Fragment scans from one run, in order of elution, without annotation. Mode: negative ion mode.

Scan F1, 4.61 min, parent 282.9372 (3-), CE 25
114.651 10
126.401 10
146.961 100
152.950 10
152.978 21
174.957 16
177.186 10
214.380 22
214.949 25
294.138 12
335.435 13
340.073 11
587.971 10
737.798 11

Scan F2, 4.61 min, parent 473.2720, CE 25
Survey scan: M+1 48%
103.928 9
117.946 9
174.956 17
188.999 36
200.966 17
268.888 36
268.953 10
278.916 15
301.947 18
391.968 10
473.267 100

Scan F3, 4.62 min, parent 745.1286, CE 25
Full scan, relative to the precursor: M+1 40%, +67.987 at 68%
112.985 28
115.123 16
174.956 30
192.078 18
215.908 36
304.917 22
337.059 22
401.052 18
541.168 100

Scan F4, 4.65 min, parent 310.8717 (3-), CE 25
146.961 4
174.956 100
242.944 10
282.882 3
310.875 2

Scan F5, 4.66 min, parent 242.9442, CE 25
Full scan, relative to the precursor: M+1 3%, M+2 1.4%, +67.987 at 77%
146.961 26
174.956 100

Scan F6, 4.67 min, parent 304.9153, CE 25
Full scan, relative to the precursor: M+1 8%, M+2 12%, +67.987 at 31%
146.961 17
174.956 100
304.915 3

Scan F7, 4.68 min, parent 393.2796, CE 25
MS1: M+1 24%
189.009 85
214.770 100
262.940 55
325.188 62
349.325 91

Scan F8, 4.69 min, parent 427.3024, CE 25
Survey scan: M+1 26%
112.985 26
174.956 19
214.977 20
290.937 16
291.884 14
349.323 69
381.319 17
393.315 100
427.307 15

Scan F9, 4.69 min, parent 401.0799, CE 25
112.985 100
174.955 13
180.973 17
196.886 15
214.256 22
240.820 10
248.905 25
264.876 12
264.940 18
301.950 11
313.101 23
331.110 53
333.004 12
357.091 40

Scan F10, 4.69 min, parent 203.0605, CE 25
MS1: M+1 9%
114.939 7
118.966 10
156.954 2
156.999 8
158.997 4
161.013 100
201.045 2
203.061 23

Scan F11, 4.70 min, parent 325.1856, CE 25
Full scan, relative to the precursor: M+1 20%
104.953 4
108.924 5
126.905 7
128.913 4
144.904 5
144.958 5
146.961 8
174.956 8
188.948 6
189.009 30
194.987 4
210.952 8
279.857 6
325.185 100

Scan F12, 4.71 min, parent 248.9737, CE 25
112.985 100
180.912 12
180.923 9
180.973 3
248.974 77

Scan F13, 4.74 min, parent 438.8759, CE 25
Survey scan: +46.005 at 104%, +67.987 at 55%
83.074 24
114.054 22
166.925 100
174.956 92
214.023 72
234.913 36
235.821 22
281.912 29
301.909 28

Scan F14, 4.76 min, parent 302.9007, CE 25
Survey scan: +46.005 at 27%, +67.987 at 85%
106.126 7
146.961 8
166.924 100
174.956 18
248.926 7
263.032 7

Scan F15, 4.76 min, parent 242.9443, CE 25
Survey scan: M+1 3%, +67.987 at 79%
146.961 26
174.956 100

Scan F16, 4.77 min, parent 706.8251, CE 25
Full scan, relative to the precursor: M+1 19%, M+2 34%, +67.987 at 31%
112.985 38
174.956 21
304.914 100
434.877 74
637.394 16
642.707 15

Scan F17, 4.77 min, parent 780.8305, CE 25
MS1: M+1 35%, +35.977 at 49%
112.985 28
116.010 16
174.956 23
216.990 26
304.917 100
348.337 17
372.907 21
648.616 20

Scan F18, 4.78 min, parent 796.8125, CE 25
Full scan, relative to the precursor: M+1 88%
112.985 68
174.956 54
182.224 55
304.917 100
383.057 51
477.496 47
495.814 53

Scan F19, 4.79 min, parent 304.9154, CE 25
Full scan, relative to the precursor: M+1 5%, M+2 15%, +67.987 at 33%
146.961 17
174.956 100
304.916 4

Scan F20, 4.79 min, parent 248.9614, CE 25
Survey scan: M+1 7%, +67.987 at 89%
112.985 100
180.912 14
180.923 8
180.973 3

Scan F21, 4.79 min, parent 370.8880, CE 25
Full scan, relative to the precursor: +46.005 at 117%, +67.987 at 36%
119.057 13
166.924 100
174.956 57
216.920 14
234.912 27

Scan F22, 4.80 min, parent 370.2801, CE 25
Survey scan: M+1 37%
99.994 21
164.926 30
166.925 100
174.956 63
215.114 40
234.914 35
246.762 22

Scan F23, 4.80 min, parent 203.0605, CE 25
114.938 7
118.966 10
156.999 6
158.998 5
161.013 100
184.950 2
203.060 22

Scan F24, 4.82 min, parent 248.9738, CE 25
112.985 100
180.912 14
180.923 9
180.973 3
248.974 86

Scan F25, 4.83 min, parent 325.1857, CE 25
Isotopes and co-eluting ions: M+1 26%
102.956 4
126.905 11
146.961 9
174.956 13
189.008 31
210.949 5
214.263 13
256.866 8
279.857 5
325.185 100

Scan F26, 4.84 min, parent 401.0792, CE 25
112.985 100
134.830 12
174.956 14
180.973 24
223.285 12
248.904 19
264.878 21
264.938 27
313.101 30
331.072 13
331.111 67
333.006 17
357.091 56

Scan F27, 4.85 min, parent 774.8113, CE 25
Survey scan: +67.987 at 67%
89.094 29
108.091 29
112.985 43
257.893 31
304.917 58
434.877 100
743.839 29

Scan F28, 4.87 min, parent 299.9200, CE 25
183.913 34
187.942 100
197.202 27
200.967 31
231.932 36
267.802 29

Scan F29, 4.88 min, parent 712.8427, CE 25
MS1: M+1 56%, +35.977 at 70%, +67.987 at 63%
82.937 7
112.985 16
174.957 21
214.760 16
214.781 11
242.946 10
304.915 100
372.903 13
551.349 10

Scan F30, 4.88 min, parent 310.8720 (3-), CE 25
146.961 4
174.956 100
242.944 11
282.881 3
310.873 2

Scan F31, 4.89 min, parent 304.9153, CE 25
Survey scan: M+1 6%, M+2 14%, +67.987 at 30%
146.961 16
174.956 100
304.915 4

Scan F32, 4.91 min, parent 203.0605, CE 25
114.938 7
118.966 10
156.999 6
158.997 5
161.013 100
175.067 2
201.045 2
203.060 22

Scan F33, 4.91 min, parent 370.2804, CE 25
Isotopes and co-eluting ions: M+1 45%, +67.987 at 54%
164.926 52
166.924 100
174.956 74
217.217 36
234.915 44

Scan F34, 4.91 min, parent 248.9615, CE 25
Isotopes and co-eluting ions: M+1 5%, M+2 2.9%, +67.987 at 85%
112.985 100
180.912 13
180.923 9
180.972 4

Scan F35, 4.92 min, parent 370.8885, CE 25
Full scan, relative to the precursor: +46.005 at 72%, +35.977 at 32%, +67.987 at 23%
142.161 13
158.072 11
166.924 100
174.955 45
186.965 12
234.914 30

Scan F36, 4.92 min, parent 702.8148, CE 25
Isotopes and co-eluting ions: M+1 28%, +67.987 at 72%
77.927 33
108.031 33
112.985 85
211.135 28
213.767 100
235.056 45
294.887 51
301.942 41
304.916 55
647.772 31

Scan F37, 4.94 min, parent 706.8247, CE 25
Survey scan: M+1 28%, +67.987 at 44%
92.876 19
96.911 18
104.954 23
112.985 42
174.956 27
250.725 21
304.915 100
434.877 99
437.324 18
457.008 19
517.092 21
663.315 20

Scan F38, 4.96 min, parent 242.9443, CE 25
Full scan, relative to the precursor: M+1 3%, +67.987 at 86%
146.961 28
174.956 100

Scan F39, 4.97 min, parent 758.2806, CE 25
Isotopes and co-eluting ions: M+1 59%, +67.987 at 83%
112.985 42
174.957 42
196.842 20
211.790 18
622.301 100

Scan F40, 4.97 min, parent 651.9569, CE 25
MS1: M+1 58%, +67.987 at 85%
112.985 61
149.985 54
174.957 100
369.082 50
512.154 62
549.335 54

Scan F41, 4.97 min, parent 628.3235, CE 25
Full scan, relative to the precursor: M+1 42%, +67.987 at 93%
112.985 7
131.993 5
201.040 5
288.115 6
288.938 13
304.917 6
344.916 6
433.230 6
492.349 100
560.333 14

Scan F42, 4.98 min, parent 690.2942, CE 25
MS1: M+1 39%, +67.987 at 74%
106.065 7
112.985 12
174.957 17
233.097 7
304.915 9
307.886 8
492.347 9
622.307 100

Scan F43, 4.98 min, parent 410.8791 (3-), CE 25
96.568 19
191.865 21
206.916 57
206.973 43
208.294 21
213.667 27
213.690 40
255.865 20
274.904 100
301.908 36
319.801 19
355.156 19
648.687 21
664.032 19

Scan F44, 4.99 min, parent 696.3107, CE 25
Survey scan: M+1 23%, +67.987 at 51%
112.985 33
174.957 12
175.071 9
206.038 9
213.867 31
216.024 8
260.793 9
288.938 11
291.360 9
386.689 9
492.348 100

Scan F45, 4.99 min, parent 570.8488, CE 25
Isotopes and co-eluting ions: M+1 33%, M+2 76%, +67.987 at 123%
174.956 41
217.925 14
304.915 100
434.872 33

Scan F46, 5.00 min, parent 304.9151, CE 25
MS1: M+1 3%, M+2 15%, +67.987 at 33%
146.961 17
174.956 100
304.915 3

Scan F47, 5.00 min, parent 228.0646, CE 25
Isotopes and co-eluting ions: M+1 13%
78.958 30
92.927 7
131.984 20
143.910 14
158.979 8
159.980 58
159.994 10
160.976 15
168.043 100
182.955 8
199.988 7

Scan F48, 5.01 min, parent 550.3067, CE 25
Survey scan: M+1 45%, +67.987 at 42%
158.058 8
174.955 9
263.740 11
278.915 100
346.906 17
492.349 77
550.309 26

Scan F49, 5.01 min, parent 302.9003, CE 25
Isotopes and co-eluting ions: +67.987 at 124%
80.492 10
88.285 8
93.099 8
140.779 9
166.924 100
174.956 19

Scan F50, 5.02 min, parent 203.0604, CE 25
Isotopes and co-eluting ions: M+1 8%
114.938 6
118.966 9
146.962 3
156.955 2
156.999 6
158.998 6
161.013 100
175.065 2
201.045 3
203.060 24

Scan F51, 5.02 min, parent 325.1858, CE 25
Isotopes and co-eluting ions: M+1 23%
104.954 5
126.904 8
144.903 4
144.942 5
145.940 5
146.961 8
174.956 12
188.948 5
189.008 29
215.984 6
216.003 5
264.307 4
279.858 8
325.184 100

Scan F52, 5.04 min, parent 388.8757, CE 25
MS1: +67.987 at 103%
174.956 100
184.951 10
215.033 13
215.053 14
246.135 10
252.908 22
252.944 12
258.323 9

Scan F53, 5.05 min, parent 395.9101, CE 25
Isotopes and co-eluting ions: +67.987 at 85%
79.082 8
103.961 9
174.957 17
191.929 14
191.946 100
195.821 8
213.785 29

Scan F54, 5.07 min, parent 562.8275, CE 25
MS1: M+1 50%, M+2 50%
112.985 100
132.966 47
186.065 57
274.905 80
477.096 64
494.357 65

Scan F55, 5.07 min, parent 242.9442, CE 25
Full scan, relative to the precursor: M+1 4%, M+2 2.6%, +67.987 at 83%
146.961 26
174.956 100

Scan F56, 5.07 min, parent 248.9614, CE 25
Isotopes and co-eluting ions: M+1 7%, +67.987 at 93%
112.985 100
180.912 12
180.923 9
180.973 3

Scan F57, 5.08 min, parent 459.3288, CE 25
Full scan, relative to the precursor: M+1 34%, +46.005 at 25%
76.377 3
79.445 4
174.956 10
214.508 5
214.527 5
221.537 4
254.923 7
459.330 100

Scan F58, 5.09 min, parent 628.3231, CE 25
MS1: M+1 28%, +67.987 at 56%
174.957 14
196.038 11
215.822 12
269.779 9
278.917 13
288.938 23
424.848 16
492.349 100

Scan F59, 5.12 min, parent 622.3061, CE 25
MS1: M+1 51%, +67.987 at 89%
281.697 12
348.058 12
492.349 27
577.609 10
622.309 100

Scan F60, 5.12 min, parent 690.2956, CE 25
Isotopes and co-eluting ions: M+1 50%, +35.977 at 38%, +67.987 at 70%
102.956 16
112.985 25
174.955 27
217.931 20
304.916 23
622.306 100

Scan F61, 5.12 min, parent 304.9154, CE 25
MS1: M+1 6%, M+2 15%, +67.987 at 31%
146.961 17
174.956 100
304.915 4

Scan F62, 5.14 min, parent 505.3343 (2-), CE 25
82.103 28
95.924 33
104.489 28
110.610 31
164.928 67
174.957 67
187.993 27
202.818 28
232.915 54
233.748 27
300.903 43
459.331 100
705.873 36
930.233 34

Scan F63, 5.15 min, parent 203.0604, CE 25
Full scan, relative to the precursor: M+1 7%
114.938 7
115.920 2
118.966 10
156.999 7
158.997 5
161.013 100
175.066 2
201.045 2
203.060 24

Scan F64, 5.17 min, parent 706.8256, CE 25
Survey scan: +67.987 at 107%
112.985 31
174.957 37
214.058 31
304.916 100
434.879 79
461.671 18
518.819 18

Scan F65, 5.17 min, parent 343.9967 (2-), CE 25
116.130 19
117.964 20
174.213 20
217.922 23
248.986 19
300.007 56
307.280 24
327.019 21
343.995 100
371.213 23

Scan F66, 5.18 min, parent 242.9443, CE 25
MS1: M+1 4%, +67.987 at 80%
146.961 27
174.956 100

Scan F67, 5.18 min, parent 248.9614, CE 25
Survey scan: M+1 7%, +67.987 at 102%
112.985 100
180.912 12
180.923 9
180.973 3

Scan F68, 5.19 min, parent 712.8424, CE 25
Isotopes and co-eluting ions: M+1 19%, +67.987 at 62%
78.946 8
91.079 9
112.985 14
124.163 8
174.956 17
304.915 100
366.220 9
372.904 22
373.807 8
439.980 10
440.897 9
549.030 9

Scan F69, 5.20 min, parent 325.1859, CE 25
126.905 6
146.961 5
174.956 12
189.008 36
210.949 7
213.918 13
325.185 100

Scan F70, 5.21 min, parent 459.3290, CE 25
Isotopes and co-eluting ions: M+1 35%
93.877 7
112.985 9
174.956 20
213.749 15
254.921 16
282.736 9
459.328 100

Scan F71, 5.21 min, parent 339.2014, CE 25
143.911 6
186.930 8
214.115 13
254.923 7
270.893 11
288.906 11
329.983 6
339.201 100

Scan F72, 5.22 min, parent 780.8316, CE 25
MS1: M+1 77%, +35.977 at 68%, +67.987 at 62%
101.898 18
103.105 19
130.985 21
150.932 25
185.168 19
274.054 19
304.915 100
329.913 21
379.273 21
389.265 18

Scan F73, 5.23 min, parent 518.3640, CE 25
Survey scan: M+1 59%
83.904 13
174.956 34
217.918 15
281.708 15
304.915 24
518.363 100

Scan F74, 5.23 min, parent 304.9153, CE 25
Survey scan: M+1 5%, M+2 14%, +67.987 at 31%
146.961 16
174.956 100
304.915 4

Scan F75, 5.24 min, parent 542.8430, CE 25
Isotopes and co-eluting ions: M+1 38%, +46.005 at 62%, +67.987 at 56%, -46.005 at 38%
76.016 32
93.130 40
98.988 33
184.196 35
254.923 35
270.887 49
280.924 32
338.879 100
419.337 39

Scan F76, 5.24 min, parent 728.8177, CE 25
112.985 36
174.956 53
304.916 100
331.928 29
388.890 40
456.882 31
492.290 34
541.554 33
616.366 33

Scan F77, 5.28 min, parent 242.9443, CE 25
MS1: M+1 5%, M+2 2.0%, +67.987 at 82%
146.961 27
174.956 100

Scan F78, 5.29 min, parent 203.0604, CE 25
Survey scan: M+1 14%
114.938 8
115.920 2
118.966 10
156.999 7
158.998 5
161.013 100
175.066 2
203.060 23

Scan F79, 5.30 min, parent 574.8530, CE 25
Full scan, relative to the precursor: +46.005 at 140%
125.424 91
234.915 100
242.945 96

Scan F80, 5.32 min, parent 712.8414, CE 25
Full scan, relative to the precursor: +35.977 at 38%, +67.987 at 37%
90.945 7
112.985 15
174.956 12
214.785 21
304.916 100
372.905 22
419.291 9
649.983 9

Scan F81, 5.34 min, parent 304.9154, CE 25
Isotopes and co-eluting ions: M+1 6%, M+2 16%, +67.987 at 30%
146.961 17
174.956 100
304.916 3

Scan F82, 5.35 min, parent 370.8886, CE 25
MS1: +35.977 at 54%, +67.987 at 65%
87.967 16
147.001 13
166.924 100
174.956 57
193.887 13
234.914 41
257.918 15

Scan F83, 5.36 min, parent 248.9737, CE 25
112.985 100
180.912 13
180.923 9
180.973 2
248.974 83

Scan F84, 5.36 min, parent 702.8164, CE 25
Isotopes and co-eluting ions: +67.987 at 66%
112.985 65
272.231 55
278.914 50
294.888 55
304.915 100
333.768 49
387.132 44

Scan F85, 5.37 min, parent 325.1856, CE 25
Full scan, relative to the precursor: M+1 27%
126.904 7
144.904 5
146.961 5
151.058 4
153.172 4
174.956 13
188.949 5
189.009 39
214.944 4
234.113 4
248.276 5
256.861 6
301.906 8
325.185 100

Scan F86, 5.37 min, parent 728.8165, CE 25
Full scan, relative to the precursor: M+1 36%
112.985 71
174.956 41
214.179 100
242.945 43
304.917 88
344.727 47
388.889 75
401.131 42

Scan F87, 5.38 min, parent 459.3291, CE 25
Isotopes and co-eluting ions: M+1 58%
102.956 2
174.955 4
213.963 5
254.921 6
280.310 3
301.897 2
307.727 2
310.949 2
459.329 100

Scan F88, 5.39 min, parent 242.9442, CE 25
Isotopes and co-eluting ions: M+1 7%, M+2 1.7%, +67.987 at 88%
146.961 28
174.956 100

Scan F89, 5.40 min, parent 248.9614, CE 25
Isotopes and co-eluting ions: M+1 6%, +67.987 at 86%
112.985 100
180.912 12
180.923 8
180.972 3

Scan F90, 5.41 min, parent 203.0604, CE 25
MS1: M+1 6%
114.938 6
118.966 10
156.999 6
158.997 4
161.013 100
175.065 2
201.044 2
203.060 23

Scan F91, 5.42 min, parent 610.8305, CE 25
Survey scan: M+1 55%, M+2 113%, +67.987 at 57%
98.374 31
109.510 35
217.928 45
338.879 56
406.869 100

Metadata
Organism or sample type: Homo sapiens
MS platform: ABI Sciex 6600 TripleTOF
This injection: material: Cultured cells; strain: PLC/PRF/5 (PLC) hepatocellular carcinoma cell line; genotype: circLARP2 knockout; chromatography: HILIC; ACQUITY UPLC BEH Amide (100 x 2.1mm,1.7um)
Study: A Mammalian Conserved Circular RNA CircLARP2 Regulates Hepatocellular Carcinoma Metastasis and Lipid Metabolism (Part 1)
